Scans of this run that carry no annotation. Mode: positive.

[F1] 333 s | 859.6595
Product m/z | 184.0733 | 185.0823 | 301.1378 | 367.3323 | 369.3591 | 413.2649 | 469.3286 | 469.3642 | 801.5869 | 806.6194 | 824.5790 | 827.5808 | 841.5640 | 841.6071 | 841.6393 | 859.6556
rel_int | 0.13 | 0.01 | 0.01 | 0.01 | 0.01 | 0.19 | 0.02 | 0.03 | 0.01 | 0.01 | 0.01 | 0.01 | 0.05 | 0.01 | 0.01 | 1.00

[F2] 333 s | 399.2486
Product m/z | 57.0710 | 57.0824 | 101.1009 | 102.1317 | 173.0928 | 173.1012 | 199.0760 | 199.0821 | 256.9490 | 299.1627 | 338.9487 | 340.3682 | 381.3184 | 382.2491 | 382.2822 | 382.3774
rel_int | 0.12 | 0.06 | 0.12 | 0.08 | 0.16 | 0.16 | 0.82 | 0.11 | 0.06 | 1.00 | 0.30 | 0.15 | 0.39 | 0.16 | 0.32 | 0.08

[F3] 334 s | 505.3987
Product m/z | 59.0625 | 209.0793 | 447.3749 | 470.3630 | 470.3796 | 505.4011
rel_int | 0.47 | 0.05 | 0.05 | 0.02 | 0.10 | 1.00

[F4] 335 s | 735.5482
Product m/z | 184.0728 | 349.1916 | 367.3423 | 369.3509 | 371.3471 | 383.3310 | 384.3344 | 385.3426 | 573.5245 | 658.3380 | 699.5170 | 699.5499 | 717.5561 | 718.5341 | 735.5520
rel_int | 0.08 | 0.04 | 0.02 | 0.11 | 0.02 | 0.59 | 0.20 | 0.04 | 0.05 | 0.02 | 0.03 | 0.03 | 0.15 | 0.06 | 1.00

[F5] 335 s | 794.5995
Product m/z | 184.0717 | 367.3390 | 369.3523 | 411.3557 | 465.3496 | 485.3060 | 503.3476 | 521.3529 | 589.4911 | 605.4725 | 635.4424 | 741.5479 | 759.5353 | 759.5728 | 776.5422 | 777.5639 | 777.5927 | 794.5927
rel_int | 0.09 | 0.03 | 0.11 | 0.02 | 0.05 | 0.02 | 0.02 | 0.03 | 0.07 | 0.04 | 0.03 | 0.09 | 0.04 | 0.14 | 0.08 | 0.06 | 0.05 | 1.00

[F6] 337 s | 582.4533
Product m/z | 121.1032 | 147.1188 | 154.0853 | 161.1270 | 163.1495 | 196.0995 | 214.1068 | 219.2152 | 233.2209 | 257.2192 | 259.2445 | 341.1795 | 369.3512 | 383.3230 | 522.3973 | 564.4395 | 565.4151 | 582.4538
rel_int | 0.03 | 0.04 | 0.03 | 0.02 | 0.03 | 0.02 | 0.14 | 0.03 | 0.04 | 0.03 | 0.02 | 0.02 | 0.41 | 0.03 | 0.07 | 0.15 | 0.04 | 1.00

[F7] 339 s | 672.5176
Product m/z | 369.3520 | 568.4351 | 612.4633 | 637.4817 | 655.4841 | 672.5128
rel_int | 1.00 | 0.16 | 0.19 | 0.16 | 0.12 | 0.93

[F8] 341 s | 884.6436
Product m/z | 100.1129 | 184.0728 | 783.5707 | 808.5799 | 826.5957 | 832.5695 | 866.6036 | 884.6306
rel_int | 0.02 | 0.10 | 0.02 | 0.58 | 0.59 | 0.03 | 0.03 | 1.00

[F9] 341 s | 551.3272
Product m/z | 327.0750 | 369.3540 | 383.1407 | 439.2028 | 495.2644 | 551.3246
rel_int | 0.22 | 0.05 | 0.30 | 0.82 | 0.59 | 1.00

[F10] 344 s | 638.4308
Product m/z | 88.1136 | 279.1098 | 335.1751 | 369.3501 | 453.1216 | 509.1846 | 565.2469 | 603.4973 | 621.3087
rel_int | 0.08 | 0.04 | 0.04 | 0.07 | 0.06 | 0.25 | 0.17 | 0.05 | 1.00

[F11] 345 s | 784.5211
Product m/z | 184.0726 | 219.1735 | 265.1048 | 363.1793 | 367.3352 | 369.3500 | 381.1852 | 383.3283 | 385.3472 | 399.1992 | 605.4674 | 731.5226 | 749.4963 | 749.5377 | 766.5417 | 766.5829 | 767.5374 | 767.5678
rel_int | 0.60 | 0.55 | 0.05 | 0.06 | 0.36 | 1.00 | 0.13 | 0.21 | 0.05 | 0.07 | 0.06 | 0.09 | 0.06 | 0.21 | 0.12 | 0.05 | 0.15 | 0.09

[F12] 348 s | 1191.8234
Product m/z | 184.0723 | 219.1769 | 703.5617 | 725.5565 | 756.5533 | 756.5849 | 780.5455 | 784.5106 | 801.5511 | 1073.8287 | 1074.3334 | 1173.7505 | 1191.8149
rel_int | 0.06 | 0.19 | 0.06 | 0.06 | 0.07 | 0.03 | 0.07 | 0.05 | 1.00 | 0.14 | 0.08 | 0.03 | 0.27

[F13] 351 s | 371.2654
Product m/z | 86.0974 | 118.9194 | 129.0543 | 136.9322 | 162.9478 | 180.9574 | 184.0716 | 222.0200 | 240.0347 | 256.2639 | 264.2668 | 268.2610 | 294.2033 | 312.2162 | 354.3741 | 362.2603 | 362.7616 | 371.2636
rel_int | 0.04 | 0.02 | 0.02 | 0.02 | 0.18 | 0.05 | 0.04 | 0.04 | 0.07 | 0.02 | 0.16 | 0.03 | 0.03 | 0.02 | 0.15 | 0.37 | 0.02 | 1.00

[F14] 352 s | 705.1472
Product m/z | 125.0001 | 184.0740 | 185.0766
rel_int | 0.04 | 1.00 | 0.19

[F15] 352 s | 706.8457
Product m/z | 184.0738 | 185.0767 | 186.0780 | 187.0811 | 688.5729
rel_int | 1.00 | 0.44 | 0.35 | 0.05 | 0.05

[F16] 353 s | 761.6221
Product m/z | 184.0732 | 703.5739
rel_int | 0.25 | 1.00

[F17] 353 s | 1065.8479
Product m/z | 184.0734 | 542.4905 | 666.4792 | 703.5724 | 704.5727 | 725.5135 | 725.5528 | 726.5590 | 806.0909 | 1065.8439
rel_int | 0.15 | 0.04 | 0.12 | 1.00 | 0.09 | 0.04 | 0.55 | 0.07 | 0.03 | 0.88

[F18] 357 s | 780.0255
Product m/z | 184.0735 | 369.3519
rel_int | 1.00 | 0.03

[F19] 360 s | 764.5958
Product m/z | 184.0734 | 367.3369 | 369.3526 | 379.1790 | 383.3300 | 396.1988 | 397.3473 | 575.5054 | 579.5323 | 589.4853 | 623.5068 | 704.4900 | 706.5375 | 729.5434 | 746.5280 | 746.5613 | 747.5226 | 747.5804
rel_int | 0.39 | 0.08 | 0.51 | 0.05 | 0.40 | 0.07 | 0.10 | 0.05 | 0.58 | 0.05 | 0.11 | 0.04 | 1.00 | 0.13 | 0.08 | 0.05 | 0.28 | 0.07

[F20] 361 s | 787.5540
Product m/z | 184.0738 | 365.1934 | 367.3361 | 368.3391 | 369.3511 | 370.3550 | 383.1982 | 401.2007 | 419.1711 | 419.2097 | 621.3762 | 727.5554 | 729.5909 | 734.5438 | 752.5525 | 769.5643 | 770.5553 | 782.5682
rel_int | 0.28 | 0.09 | 0.24 | 0.27 | 0.85 | 1.00 | 0.15 | 0.12 | 0.07 | 0.08 | 0.15 | 0.09 | 0.12 | 0.14 | 0.32 | 0.26 | 0.20 | 0.12

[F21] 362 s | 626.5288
Product m/z | 243.2090 | 261.2211 | 313.2724 | 335.2559 | 369.3505 | 370.3538 | 573.4861 | 591.4936 | 608.4799 | 609.4858 | 626.5268
rel_int | 0.05 | 0.06 | 0.17 | 0.07 | 1.00 | 0.04 | 0.45 | 0.54 | 0.04 | 0.08 | 0.09

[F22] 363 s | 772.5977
Product m/z | 184.0729 | 185.0768 | 333.2045 | 351.2150 | 367.3360 | 368.3405 | 369.2252 | 369.3511 | 370.3552 | 371.3582 | 551.4426 | 701.5461 | 719.5574 | 737.5696 | 755.5566
rel_int | 0.28 | 0.06 | 0.06 | 0.08 | 0.08 | 0.03 | 0.04 | 1.00 | 0.09 | 0.05 | 0.04 | 0.09 | 0.33 | 0.13 | 0.04

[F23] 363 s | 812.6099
Product m/z | 184.0727 | 369.3517 | 370.3546 | 627.5330 | 777.5589 | 794.6014 | 795.5726 | 812.6015
rel_int | 0.11 | 0.06 | 0.01 | 0.07 | 0.02 | 0.39 | 0.02 | 1.00

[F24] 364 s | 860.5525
Product m/z | 184.0727 | 369.1822 | 369.3494 | 531.4008 | 741.5085 | 787.4149 | 801.4837 | 806.5611 | 807.5791 | 824.5793 | 825.6124 | 842.5457 | 842.5670 | 842.6070 | 842.6439 | 843.4706 | 843.5820 | 860.5570
rel_int | 0.10 | 0.01 | 0.02 | 0.01 | 0.01 | 0.03 | 0.01 | 0.01 | 0.01 | 0.06 | 0.04 | 0.01 | 0.02 | 0.01 | 0.01 | 0.12 | 0.01 | 1.00

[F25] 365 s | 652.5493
Product m/z | 243.2106 | 261.2220 | 335.2579 | 339.2884 | 369.3521 | 599.5002 | 617.5103 | 652.5453
rel_int | 0.03 | 0.07 | 0.11 | 0.15 | 0.17 | 0.61 | 1.00 | 0.16

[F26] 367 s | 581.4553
Product m/z | 165.1267 | 249.1821 | 277.1794 | 369.3502 | 383.3296 | 463.4161 | 517.8267 | 519.4750 | 529.4619 | 546.4857 | 547.4717 | 564.4150 | 564.4966
rel_int | 0.03 | 0.03 | 0.03 | 0.17 | 0.03 | 0.11 | 0.04 | 0.53 | 0.05 | 0.05 | 0.29 | 0.05 | 1.00

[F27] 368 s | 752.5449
Product m/z | 194.1528 | 367.3351 | 369.3519 | 370.3570 | 383.3306 | 384.3336 | 385.3372 | 461.3250 | 573.4929 | 681.5257 | 699.5388 | 717.5469 | 734.5671 | 735.5532
rel_int | 0.04 | 0.38 | 0.41 | 0.04 | 1.00 | 0.08 | 0.05 | 0.04 | 0.03 | 0.08 | 0.24 | 0.22 | 0.06 | 0.25

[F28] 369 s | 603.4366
Product m/z | 207.0648 | 219.2099 | 235.0549 | 235.0949 | 369.3514 | 370.3549 | 370.3911 | 382.3477 | 568.4382 | 573.2721 | 585.4606 | 603.4371
rel_int | 0.01 | 0.01 | 0.01 | 0.10 | 0.08 | 0.11 | 0.01 | 0.01 | 0.01 | 0.01 | 0.01 | 1.00

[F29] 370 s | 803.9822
Product m/z | 184.0732 | 185.0758 | 369.3489 | 370.3563 | 413.2636 | 621.4814 | 745.4767 | 768.5686 | 782.5626 | 783.5699 | 784.5767 | 785.5870 | 786.5618
rel_int | 0.51 | 0.06 | 0.16 | 0.20 | 0.05 | 0.08 | 0.09 | 0.03 | 0.98 | 1.00 | 0.23 | 0.08 | 0.04

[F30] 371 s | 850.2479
Product m/z | 184.0733 | 223.0651 | 266.9996 | 281.0501 | 297.0796 | 341.0197 | 355.0697 | 359.0276 | 371.1009 | 415.0403 | 429.0888 | 445.1173 | 503.1061 | 519.1391 | 577.1238 | 815.2109 | 832.5681 | 850.2476
rel_int | 0.04 | 0.03 | 0.02 | 0.06 | 0.04 | 0.08 | 0.34 | 0.02 | 0.32 | 0.02 | 0.14 | 0.17 | 0.05 | 0.04 | 0.03 | 0.16 | 0.02 | 1.00

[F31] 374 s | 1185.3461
Product m/z | 184.0733 | 745.4752 | 758.5655 | 759.5673 | 781.5433 | 782.5657 | 783.5679 | 784.5758 | 804.5452 | 805.5515 | 806.5663 | 807.5704 | 828.5462 | 1185.3342
rel_int | 0.09 | 0.03 | 0.16 | 0.07 | 0.03 | 1.00 | 0.29 | 0.07 | 0.16 | 0.18 | 0.49 | 0.05 | 0.03 | 0.33

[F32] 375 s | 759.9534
Product m/z | 86.0980 | 125.0002 | 184.0732 | 184.8502 | 184.9624 | 185.0757 | 497.3421 | 757.1342
rel_int | 0.05 | 0.10 | 1.00 | 0.04 | 0.06 | 0.39 | 0.04 | 0.17

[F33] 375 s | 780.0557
Product m/z | 184.0736 | 185.0761 | 758.5682 | 759.5718 | 760.5748
rel_int | 0.50 | 0.07 | 0.70 | 1.00 | 0.44

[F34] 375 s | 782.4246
Product m/z | 86.0981 | 125.0003 | 184.0734 | 184.8504 | 184.8651 | 184.9624 | 185.0688 | 185.1688 | 496.3398 | 526.3279 | 780.0582
rel_int | 0.04 | 0.10 | 1.00 | 0.06 | 0.04 | 0.08 | 0.07 | 0.05 | 0.09 | 0.05 | 0.29

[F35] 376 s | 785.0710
Product m/z | 124.9997 | 184.0736 | 185.0765 | 186.0779
rel_int | 0.05 | 1.00 | 0.27 | 0.12

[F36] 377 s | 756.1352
Product m/z | 184.0717 | 367.3190 | 367.3387 | 368.3340 | 369.3506 | 370.3534 | 371.3637 | 385.3400 | 386.3574 | 684.5467 | 721.5709
rel_int | 1.00 | 0.07 | 0.17 | 0.15 | 0.54 | 0.23 | 0.09 | 0.09 | 0.05 | 0.13 | 0.03

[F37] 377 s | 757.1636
Product m/z | 125.0023 | 184.0741 | 367.3264 | 368.3462 | 369.3521 | 685.5533 | 703.5598 | 717.5994
rel_int | 0.07 | 1.00 | 0.07 | 0.11 | 0.41 | 0.03 | 0.14 | 0.10

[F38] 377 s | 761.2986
Product m/z | 125.0004 | 184.0739 | 185.0769 | 186.0779 | 187.0804 | 759.1259
rel_int | 0.03 | 1.00 | 0.46 | 0.30 | 0.04 | 0.04

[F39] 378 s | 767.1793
Product m/z | 184.0737 | 758.5669 | 759.5729
rel_int | 0.21 | 1.00 | 0.16

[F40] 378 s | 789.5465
Product m/z | 184.0739 | 331.1902 | 369.3500 | 370.3568 | 372.3638 | 478.3295 | 502.3314 | 526.3354 | 606.5251 | 661.4255 | 736.5627 | 754.5803 | 758.5662 | 759.5762 | 771.5892 | 772.5692 | 784.5753 | 789.5430
rel_int | 0.04 | 0.02 | 0.13 | 0.12 | 0.02 | 0.07 | 0.05 | 0.05 | 0.02 | 0.05 | 0.02 | 0.02 | 0.03 | 0.03 | 0.02 | 0.02 | 0.02 | 1.00

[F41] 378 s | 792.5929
Product m/z | 184.0735 | 758.5673 | 759.5717 | 760.5717 | 782.5655 | 783.5723 | 784.5783 | 785.5820 | 792.5891
rel_int | 0.43 | 1.00 | 0.78 | 0.04 | 0.16 | 0.20 | 0.22 | 0.15 | 0.49

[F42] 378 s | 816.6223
Product m/z | 184.0735 | 758.5694 | 808.5876 | 816.6153
rel_int | 0.15 | 1.00 | 0.03 | 0.25

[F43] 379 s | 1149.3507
Product m/z | 184.0732 | 758.5685 | 759.5703 | 780.5524 | 781.5541 | 782.5687 | 783.5712 | 1149.3409
rel_int | 0.07 | 1.00 | 0.16 | 0.06 | 0.05 | 0.51 | 0.06 | 0.09

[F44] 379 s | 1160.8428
Product m/z | 184.0728 | 720.5399 | 721.4697 | 758.5718 | 759.5737 | 760.5685 | 780.5482 | 781.5563 | 782.5655 | 783.5723 | 784.5740 | 804.5537 | 805.5552 | 806.5676 | 808.5877 | 809.5917 | 1160.8396
rel_int | 0.15 | 0.05 | 0.03 | 1.00 | 0.41 | 0.07 | 0.49 | 0.25 | 0.92 | 0.15 | 0.07 | 0.23 | 0.14 | 0.05 | 0.08 | 0.07 | 0.65

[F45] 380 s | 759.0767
Product m/z | 86.0980 | 125.0005 | 184.0734 | 185.0762 | 756.1318
rel_int | 0.03 | 0.09 | 1.00 | 0.10 | 0.05

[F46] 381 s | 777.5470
Product m/z | 184.0741 | 369.3509 | 370.3578 | 443.2462 | 478.3285 | 502.3292 | 575.5007 | 590.4853 | 637.4201 | 649.4206 | 649.9174 | 664.2743 | 737.4565 | 758.5725 | 759.5681 | 760.5753 | 775.0629 | 777.5436
rel_int | 0.03 | 0.02 | 0.01 | 0.01 | 0.09 | 0.12 | 0.05 | 0.01 | 0.01 | 0.02 | 0.01 | 0.02 | 0.02 | 0.03 | 0.02 | 0.06 | 0.01 | 1.00

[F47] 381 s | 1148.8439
Product m/z | 184.0729 | 746.5693 | 758.5677 | 759.5733 | 780.5519 | 781.5537 | 782.5666 | 784.5834 | 785.5845 | 1148.8320
rel_int | 0.05 | 0.05 | 1.00 | 0.13 | 0.13 | 0.08 | 0.12 | 0.06 | 0.04 | 0.18

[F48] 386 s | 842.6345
Product m/z | 184.0726 | 784.5825 | 842.6323
rel_int | 0.12 | 1.00 | 0.31

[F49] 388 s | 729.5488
Product m/z | 149.1289 | 161.1348 | 184.0722 | 293.2084 | 294.2146 | 325.2060 | 361.2091 | 367.3344 | 368.3469 | 369.3521 | 370.3541 | 381.3270 | 383.3304 | 384.3364 | 676.5386 | 694.5333 | 712.4292 | 712.5533
rel_int | 0.10 | 0.10 | 0.85 | 0.16 | 0.13 | 0.11 | 0.48 | 0.19 | 0.23 | 0.76 | 0.66 | 0.14 | 0.74 | 1.00 | 0.16 | 0.76 | 0.26 | 0.68

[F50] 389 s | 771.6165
Product m/z | 147.1173 | 161.1321 | 184.0732 | 331.1915 | 332.1921 | 349.2012 | 350.2059 | 367.2116 | 367.3340 | 368.2155 | 368.3444 | 369.3524 | 370.3558 | 385.2278 | 718.5517 | 736.5604 | 754.5707 | 758.5727
rel_int | 0.04 | 0.04 | 0.08 | 0.05 | 0.05 | 0.09 | 0.06 | 0.10 | 0.04 | 0.07 | 0.06 | 0.79 | 1.00 | 0.04 | 0.14 | 0.25 | 0.11 | 0.08

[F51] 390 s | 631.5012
Product m/z | 59.0627 | 161.1306 | 263.0956 | 369.3521 | 370.3517 | 372.3822 | 386.3517 | 527.4580 | 613.4896 | 629.4522 | 631.4999
rel_int | 0.07 | 0.03 | 0.04 | 0.17 | 0.41 | 0.01 | 0.02 | 0.03 | 0.02 | 0.02 | 1.00

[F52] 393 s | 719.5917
Product m/z | 135.1167 | 147.1174 | 161.1313 | 184.0731 | 185.0769 | 215.1785 | 243.2109 | 287.2753 | 333.2092 | 351.2142 | 369.3506 | 701.5532
rel_int | 0.04 | 0.04 | 0.05 | 0.52 | 0.10 | 0.04 | 0.05 | 0.03 | 0.04 | 0.15 | 1.00 | 0.07

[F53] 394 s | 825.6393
Product m/z | 184.0721 | 185.0779 | 369.3531 | 370.3545 | 552.3868 | 577.5015 | 578.5206 | 635.5148 | 766.5867 | 767.5755 | 772.5997 | 790.6203 | 796.5724 | 807.5634 | 807.5961 | 808.5742 | 808.6262 | 810.6085
rel_int | 0.75 | 0.06 | 0.13 | 0.16 | 0.07 | 0.05 | 0.07 | 0.07 | 0.13 | 1.00 | 0.07 | 0.11 | 0.06 | 0.11 | 0.14 | 0.11 | 0.07 | 0.08

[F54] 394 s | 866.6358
Product m/z | 184.0730 | 808.5860 | 848.6473 | 866.6357
rel_int | 0.11 | 1.00 | 0.05 | 0.67

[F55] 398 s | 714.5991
Product m/z | 367.3356 | 369.3517 | 383.3305 | 384.3351 | 385.3382 | 661.5552 | 679.5581 | 696.5765 | 697.5686 | 714.5901
rel_int | 1.00 | 0.24 | 0.05 | 0.09 | 0.12 | 0.09 | 0.21 | 0.03 | 0.04 | 0.46

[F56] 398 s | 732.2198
Product m/z | 184.0731 | 185.0770 | 364.2121 | 369.3512 | 383.3291 | 714.5432 | 715.5303
rel_int | 1.00 | 0.11 | 0.03 | 0.09 | 0.04 | 0.04 | 0.04

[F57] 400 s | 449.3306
Product m/z | 59.0639 | 102.1310 | 320.1985 | 449.3309
rel_int | 1.00 | 0.05 | 0.09 | 0.87

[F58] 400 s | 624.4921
Product m/z | 147.1157 | 161.1318 | 185.0904 | 219.2109 | 221.1160 | 238.1638 | 239.0904 | 256.1587 | 287.2620 | 367.3409 | 369.3505 | 370.3574 | 589.4445 | 589.4682 | 606.4892 | 607.4678 | 624.4972
rel_int | 0.06 | 0.06 | 0.03 | 0.03 | 0.13 | 0.06 | 0.03 | 0.05 | 0.05 | 0.06 | 1.00 | 0.08 | 0.05 | 0.18 | 0.13 | 0.06 | 0.84

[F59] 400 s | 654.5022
Product m/z | 147.1176 | 161.1314 | 233.2242 | 243.2102 | 369.3526 | 370.3591 | 371.3633 | 397.3774 | 575.4491 | 581.2285 | 619.5038 | 619.5442 | 636.5208 | 637.2932 | 637.3198 | 637.4700 | 637.5014 | 654.5098
rel_int | 0.04 | 0.07 | 0.04 | 0.07 | 1.00 | 0.05 | 0.05 | 0.04 | 0.06 | 0.05 | 0.09 | 0.08 | 0.07 | 0.05 | 0.07 | 0.05 | 0.09 | 0.42

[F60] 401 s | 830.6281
Product m/z | 184.0733 | 369.3524 | 397.3845 | 647.5029 | 771.4966 | 772.5817 | 795.6082 | 813.5723
rel_int | 0.26 | 0.12 | 0.07 | 0.04 | 0.04 | 1.00 | 0.06 | 0.08

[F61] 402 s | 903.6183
Product m/z | 219.1752 | 369.3488 | 370.3573 | 524.2756 | 561.3052 | 575.2607 | 592.2705 | 631.3188 | 648.3282 | 686.3815 | 687.3752 | 742.4407 | 743.4520 | 817.5432 | 843.5842 | 859.6066 | 861.5825 | 886.6177
rel_int | 0.62 | 0.23 | 0.16 | 0.45 | 0.11 | 0.13 | 0.19 | 0.36 | 0.19 | 0.11 | 0.14 | 0.12 | 0.14 | 0.27 | 1.00 | 0.25 | 0.14 | 0.11

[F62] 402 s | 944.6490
Product m/z | 184.0739 | 219.1700 | 369.3469 | 603.5192 | 629.4745 | 760.5745 | 777.5915 | 791.6129 | 858.5380 | 873.6802 | 891.6740 | 891.7106 | 909.6729 | 909.7350 | 926.6718 | 927.6526 | 927.7145 | 944.6584
rel_int | 0.04 | 0.04 | 0.08 | 0.05 | 0.05 | 0.07 | 0.06 | 0.06 | 0.04 | 0.26 | 0.20 | 0.25 | 0.11 | 0.06 | 0.05 | 0.08 | 0.06 | 1.00

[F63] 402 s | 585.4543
Product m/z | 369.3508 | 370.3560
rel_int | 0.43 | 1.00

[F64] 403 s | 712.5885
Product m/z | 367.3366 | 369.3541 | 383.3301 | 413.2859 | 439.2990 | 577.5173 | 677.5477 | 695.5552
rel_int | 0.07 | 0.03 | 1.00 | 0.04 | 0.04 | 0.11 | 0.42 | 0.12

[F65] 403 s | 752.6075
Product m/z | 331.1884 | 349.2004 | 367.2108 | 367.3348 | 369.3515 | 370.3546 | 383.3309 | 699.5327 | 717.5434 | 734.5689 | 735.5535
rel_int | 0.08 | 0.11 | 0.08 | 0.09 | 1.00 | 0.05 | 0.04 | 0.06 | 0.19 | 0.04 | 0.21

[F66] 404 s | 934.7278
Product m/z | 277.2158 | 293.2120 | 519.3306 | 521.3517 | 545.3873 | 561.3760 | 589.4819 | 605.4764 | 643.4562 | 757.5535 | 775.5692 | 781.6019 | 799.6010 | 881.6786 | 890.5585 | 899.6901 | 916.6873 | 934.7324
rel_int | 0.03 | 0.07 | 0.02 | 0.02 | 0.03 | 0.02 | 0.14 | 0.20 | 0.22 | 0.03 | 0.15 | 0.02 | 0.03 | 0.19 | 0.02 | 0.26 | 0.02 | 1.00

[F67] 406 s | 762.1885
Product m/z | 124.9998 | 184.0737 | 185.0763 | 186.0779
rel_int | 0.04 | 1.00 | 0.23 | 0.05

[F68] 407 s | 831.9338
Product m/z | 184.0726 | 185.0760 | 810.5996 | 811.5998 | 812.6057
rel_int | 0.42 | 0.04 | 0.86 | 1.00 | 0.19

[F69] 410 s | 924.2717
Product m/z | 266.9965 | 281.0514 | 299.0581 | 341.0201 | 355.0696 | 359.0309 | 371.1011 | 429.0880 | 445.1219 | 503.1101 | 506.3808 | 651.1577 | 811.5978 | 836.5757 | 864.5998 | 889.2186 | 889.2527 | 924.2661
rel_int | 0.04 | 0.04 | 0.02 | 0.07 | 0.24 | 0.02 | 0.21 | 0.19 | 0.19 | 0.05 | 0.03 | 0.03 | 0.03 | 0.01 | 0.02 | 0.09 | 0.04 | 1.00

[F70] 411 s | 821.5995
Product m/z | 184.0729 | 185.0759 | 526.3267 | 649.5117 | 773.5078 | 787.5997 | 788.6097 | 789.6043 | 810.5977 | 811.6063 | 812.6028 | 813.6091 | 814.6140 | 815.6149
rel_int | 0.54 | 0.07 | 0.05 | 0.10 | 0.13 | 0.06 | 0.05 | 0.03 | 1.00 | 0.39 | 0.54 | 0.47 | 0.24 | 0.07

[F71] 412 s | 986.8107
Product m/z | 369.3510 | 485.3970 | 502.4229 | 933.7022 | 951.7164 | 986.8007
rel_int | 1.00 | 0.07 | 0.23 | 0.04 | 0.04 | 0.16

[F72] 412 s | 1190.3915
Product m/z | 184.0745 | 748.5880 | 749.5089 | 749.5623 | 749.5893 | 760.5844 | 774.5974 | 784.5728 | 786.6006 | 787.6006 | 788.6152 | 808.5825 | 809.5912 | 810.6039 | 811.5979 | 812.6035 | 1190.3855
rel_int | 0.11 | 0.05 | 0.04 | 0.05 | 0.03 | 0.34 | 0.04 | 0.03 | 0.74 | 0.19 | 0.04 | 0.32 | 0.05 | 1.00 | 0.36 | 0.11 | 0.25

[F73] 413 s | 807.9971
Product m/z | 184.0734 | 185.0762 | 786.5997 | 787.6029 | 788.6060
rel_int | 0.38 | 0.05 | 0.90 | 1.00 | 0.27

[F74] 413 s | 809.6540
Product m/z | 184.0735 | 626.5219 | 750.5134 | 786.6042 | 787.6049 | 791.6397 | 809.6494
rel_int | 0.41 | 0.03 | 0.04 | 0.04 | 0.02 | 0.01 | 1.00

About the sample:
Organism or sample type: Rattus norvegicus
Time: 52 weeks of diet
Material: plasma
Treatment: ad libitum feeding
Method: reversed phase LC-QTOF
Genotype: low capacity runner
Feeding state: Fed
Title: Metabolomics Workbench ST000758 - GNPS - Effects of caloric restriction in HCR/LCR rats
